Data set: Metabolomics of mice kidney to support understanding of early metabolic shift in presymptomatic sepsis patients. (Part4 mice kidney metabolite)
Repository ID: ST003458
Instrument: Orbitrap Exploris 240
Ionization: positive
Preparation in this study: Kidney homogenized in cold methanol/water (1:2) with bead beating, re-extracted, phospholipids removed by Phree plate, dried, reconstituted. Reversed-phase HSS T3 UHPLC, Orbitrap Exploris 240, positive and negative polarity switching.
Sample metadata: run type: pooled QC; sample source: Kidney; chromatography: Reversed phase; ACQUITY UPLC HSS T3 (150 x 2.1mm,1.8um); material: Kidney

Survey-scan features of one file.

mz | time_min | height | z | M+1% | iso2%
457.358 | 8.80 | 5.1e5 | - | - | -
840.645 | 8.80 | 5.1e5 | - | - | -
497.272 | 8.80 | 4.9e5 | - | - | -
428.334 | 8.80 | 3.7e5 | - | - | -
210.668 | 8.80 | 3.7e5 | - | - | -
179.064 | 8.80 | 3.6e5 | - | - | -
411.330 | 8.80 | 3.5e5 | - | - | -
875.077 | 8.80 | 3.0e5 | - | - | -
467.239 | 8.81 | 1.9e6 | 1 | 28 | -
203.086 | 8.81 | 1.7e6 | - | - | -
315.301 | 8.81 | 1.6e6 | 1 | 21 | -
413.320 | 8.81 | 1.1e6 | 1 | 35 | -
451.276 | 8.81 | 9.5e5 | 1 | 39 | -
213.148 | 8.81 | 8.7e5 | - | - | -
868.656 | 8.81 | 7.4e5 | 1 | 83 | -
581.232 | 8.81 | 6.7e5 | - | - | -
878.547 | 8.81 | 6.0e5 | - | - | -
901.534 | 8.81 | 3.5e5 | - | - | -
316.321 | 8.82 | 7.3e5 | - | - | -
267.172 | 8.82 | 5.3e5 | - | - | -
474.354 | 8.82 | 4.9e5 | - | - | -
673.397 | 8.82 | 4.2e5 | - | - | -
499.265 | 8.82 | 4.2e5 | - | - | -
503.290 | 8.82 | 3.9e5 | - | - | -
170.118 | 8.82 | 3.4e5 | - | - | -
341.278 | 8.82 | 3.1e5 | - | - | -
783.553 | 8.84 | 2.0e6 | 1 | 47 | -
778.598 | 8.84 | 9.1e5 | - | - | -
458.342 | 8.84 | 4.0e5 | - | - | -
308.936 | 8.84 | 2.8e5 | - | - | -
257.211 | 8.85 | 1.5e6 | 1 | 15 | -
366.285 | 8.85 | 7.6e5 | - | - | -
349.259 | 8.85 | 7.6e5 | - | - | -
387.214 | 8.85 | 6.0e5 | - | - | -
248.258 | 8.85 | 5.5e5 | - | - | -
187.126 | 8.85 | 2.6e5 | - | - | -
335.126 | 8.86 | 1.1e6 | - | - | -
380.300 | 8.86 | 4.6e5 | - | - | -
310.201 | 8.86 | 3.4e5 | - | - | -
660.309 | 8.86 | 2.5e5 | - | - | -
310.311 | 8.87 | 1.2e6 | 1 | 26 | -
265.216 | 8.87 | 5.2e5 | - | - | -
163.039 | 8.88 | 1.6e6 | - | - | -
266.209 | 8.88 | 1.3e6 | 1 | 16 | -
195.102 | 8.88 | 5.7e5 | - | - | -
223.097 | 8.88 | 3.9e5 | - | - | -
269.248 | 8.89 | 4.8e5 | - | - | -
332.293 | 8.91 | 3.1e5 | 1 | 37 | -
361.222 | 8.92 | 1.7e6 | 1 | 22 | -
383.204 | 8.92 | 8.0e5 | 1 | 23 | -
129.055 | 8.92 | 6.2e5 | - | - | -
203.128 | 8.92 | 3.8e5 | - | - | -
281.173 | 8.92 | 3.8e5 | - | - | -
143.070 | 8.92 | 2.6e5 | - | - | -
378.249 | 8.92 | 2.6e5 | - | - | -
222.183 | 8.93 | 1.6e6 | 1 | 13 | -
167.055 | 8.93 | 1.6e6 | - | - | -
371.101 | 8.93 | 1.2e6 | 1 | 34 | 20
298.082 | 8.93 | 1.0e6 | - | - | -
299.062 | 8.93 | 6.6e5 | 1 | 20 | -
411.094 | 8.93 | 6.5e5 | 1 | 24 | -
299.079 | 8.93 | 6.1e5 | - | - | -
149.045 | 8.93 | 5.3e5 | - | - | -
181.071 | 8.93 | 3.8e5 | - | - | -
163.060 | 8.93 | 3.7e5 | - | - | -
420.154 | 8.93 | 2.9e5 | - | - | -
224.063 | 8.93 | 2.8e5 | - | - | -
281.051 | 8.93 | 2.6e5 | - | - | -
225.061 | 8.93 | 2.5e5 | - | - | -
317.115 | 8.97 | 4.6e5 | - | - | -
233.211 | 8.98 | 4.5e5 | - | - | -
181.049 | 8.98 | 4.5e5 | - | - | -
381.297 | 8.98 | 3.6e5 | - | - | -
359.291 | 8.98 | 3.3e5 | - | - | -
185.117 | 9.00 | 2.2e6 | 1 | 10 | -
332.331 | 9.00 | 2.9e5 | - | - | -
129.055 | 9.00 | 2.9e5 | - | - | -
217.143 | 9.00 | 2.7e5 | - | - | -
399.235 | 9.01 | 7.5e5 | - | - | -
277.237 | 9.01 | 3.1e5 | - | - | -
359.243 | 9.01 | 2.9e5 | - | - | -
285.242 | 9.03 | 7.5e5 | 1 | 19 | -
271.227 | 9.04 | 1.3e6 | 1 | 19 | -
292.285 | 9.04 | 6.1e5 | - | - | -
275.258 | 9.04 | 6.1e5 | - | - | -
355.215 | 9.04 | 3.3e5 | - | - | -
275.222 | 9.06 | 7.2e5 | - | - | -
191.086 | 9.07 | 1.6e6 | 1 | 16 | -
233.190 | 9.07 | 1.0e6 | - | - | -
316.321 | 9.07 | 2.6e5 | - | - | -
380.301 | 9.08 | 2.0e6 | 1 | 23 | -
397.237 | 9.08 | 5.8e5 | 1 | 20 | -
392.281 | 9.08 | 5.1e5 | - | - | -
357.244 | 9.08 | 3.9e5 | - | - | -
415.248 | 9.08 | 3.3e5 | - | - | -
719.492 | 9.09 | 7.2e5 | 1 | 44 | -
406.297 | 9.09 | 3.1e5 | - | - | -
375.255 | 9.09 | 2.9e5 | - | - | -
304.248 | 9.09 | 2.5e5 | - | - | -
321.167 | 9.11 | 6.6e5 | - | - | -
297.083 | 9.12 | 1.4e6 | - | - | -
200.201 | 9.12 | 1.2e6 | - | - | -
299.062 | 9.12 | 5.2e5 | - | - | -
745.827 | 9.12 | 3.1e5 | - | - | -
298.082 | 9.12 | 2.9e5 | - | - | -
945.576 | 9.13 | 4.1e5 | - | - | -
421.323 | 9.14 | 7.8e5 | - | - | -
363.320 | 9.14 | 7.5e5 | - | - | -
423.242 | 9.16 | 5.8e5 | - | - | -
467.205 | 9.16 | 3.4e5 | - | - | -
443.205 | 9.18 | 2.0e6 | 1 | 21 | -
336.311 | 9.18 | 2.0e6 | 1 | 21 | -
421.223 | 9.18 | 1.1e6 | - | - | -
416.268 | 9.18 | 8.4e5 | - | - | -
319.284 | 9.18 | 7.9e5 | - | - | -
459.179 | 9.18 | 7.7e5 | - | - | -
247.227 | 9.18 | 7.1e5 | - | - | -
711.932 | 9.18 | 4.3e5 | - | - | -
709.636 | 9.18 | 2.9e5 | - | - | -
675.510 | 9.19 | 6.1e5 | - | - | -
835.803 | 9.19 | 3.6e5 | - | - | -
713.230 | 9.19 | 3.2e5 | - | - | -
783.923 | 9.19 | 2.8e5 | - | - | -
675.701 | 9.20 | 6.6e5 | - | - | -
709.035 | 9.20 | 5.7e5 | - | - | -
326.378 | 9.20 | 3.8e5 | - | - | -
291.253 | 9.21 | 1.2e6 | - | - | -
675.653 | 9.21 | 7.6e5 | - | - | -
787.704 | 9.21 | 6.9e5 | - | - | -
710.335 | 9.21 | 6.4e5 | 1 | 56 | -
308.280 | 9.21 | 5.4e5 | - | - | -
749.611 | 9.21 | 4.2e5 | - | - | -
709.235 | 9.22 | 2.1e6 | - | - | -
834.393 | 9.22 | 1.6e6 | - | - | -
273.185 | 9.22 | 1.3e6 | 1 | 20 | -
835.449 | 9.22 | 9.1e5 | - | - | -
834.569 | 9.22 | 9.0e5 | 1 | 67 | -
749.507 | 9.22 | 8.5e5 | - | - | -
945.309 | 9.22 | 7.5e5 | - | - | -
710.534 | 9.22 | 6.2e5 | - | - | -
711.982 | 9.22 | 5.9e5 | - | - | -
335.279 | 9.22 | 5.7e5 | - | - | -
712.081 | 9.22 | 5.6e5 | - | - | -
790.866 | 9.22 | 5.5e5 | - | - | -
352.306 | 9.22 | 5.0e5 | - | - | -
712.182 | 9.22 | 4.3e5 | - | - | -
945.174 | 9.22 | 4.2e5 | - | - | -
255.232 | 9.22 | 4.2e5 | - | - | -
837.330 | 9.22 | 4.1e5 | - | - | -
396.332 | 9.22 | 3.9e5 | - | - | -
889.725 | 9.22 | 3.7e5 | - | - | -
749.189 | 9.22 | 3.3e5 | - | - | -
698.264 | 9.22 | 3.1e5 | - | - | -
440.358 | 9.22 | 2.5e5 | - | - | -
746.721 | 9.23 | 2.0e6 | 1 | 60 | -
709.386 | 9.23 | 1.6e6 | - | - | -
787.760 | 9.23 | 1.1e6 | - | - | -
746.826 | 9.23 | 1.1e6 | - | - | -
747.825 | 9.23 | 1.1e6 | 1 | 28 | -
886.168 | 9.23 | 9.2e5 | 2 | 64 | -
945.443 | 9.23 | 7.6e5 | - | - | -
789.093 | 9.23 | 7.0e5 | - | - | -
837.388 | 9.23 | 5.4e5 | - | - | -
711.830 | 9.23 | 5.1e5 | - | - | -
711.383 | 9.23 | 4.3e5 | - | - | -
746.985 | 9.23 | 3.9e5 | - | - | -
945.645 | 9.23 | 3.3e5 | - | - | -
675.558 | 9.24 | 1.1e6 | 1 | 29 | -
789.259 | 9.24 | 9.5e5 | - | - | -
788.316 | 9.24 | 9.4e5 | 1 | 73 | 39
747.772 | 9.24 | 7.2e5 | - | - | -
749.243 | 9.24 | 6.1e5 | - | - | -
836.740 | 9.24 | 6.0e5 | - | - | -
709.536 | 9.24 | 5.2e5 | - | - | -
787.150 | 9.24 | 4.7e5 | - | - | -
750.557 | 9.24 | 4.5e5 | - | - | -
790.425 | 9.24 | 4.5e5 | - | - | -
711.229 | 9.24 | 3.4e5 | - | - | -
837.799 | 9.24 | 3.3e5 | - | - | -
834.157 | 9.25 | 1.9e6 | - | - | -
834.334 | 9.25 | 1.9e6 | 1 | 19 | -
709.185 | 9.25 | 1.6e6 | 1 | 35 | -
886.479 | 9.25 | 1.2e6 | 1 | 36 | -
834.511 | 9.25 | 1.1e6 | 1 | 48 | -
834.040 | 9.25 | 1.0e6 | - | - | -
675.605 | 9.25 | 7.0e5 | - | - | -
746.299 | 9.25 | 6.9e5 | - | - | -
887.790 | 9.25 | 6.5e5 | - | - | -
945.378 | 9.25 | 6.4e5 | - | - | -
946.642 | 9.25 | 6.0e5 | - | - | -
712.033 | 9.25 | 5.2e5 | - | - | -
791.090 | 9.25 | 5.2e5 | - | - | -
749.349 | 9.25 | 5.1e5 | - | - | -
748.034 | 9.25 | 4.9e5 | - | - | -
749.561 | 9.25 | 4.2e5 | - | - | -
751.662 | 9.25 | 4.1e5 | - | - | -
710.636 | 9.25 | 3.9e5 | - | - | -
889.849 | 9.25 | 3.8e5 | - | - | -
790.147 | 9.25 | 2.7e5 | - | - | -
359.243 | 9.26 | 1.9e6 | 1 | 17 | -
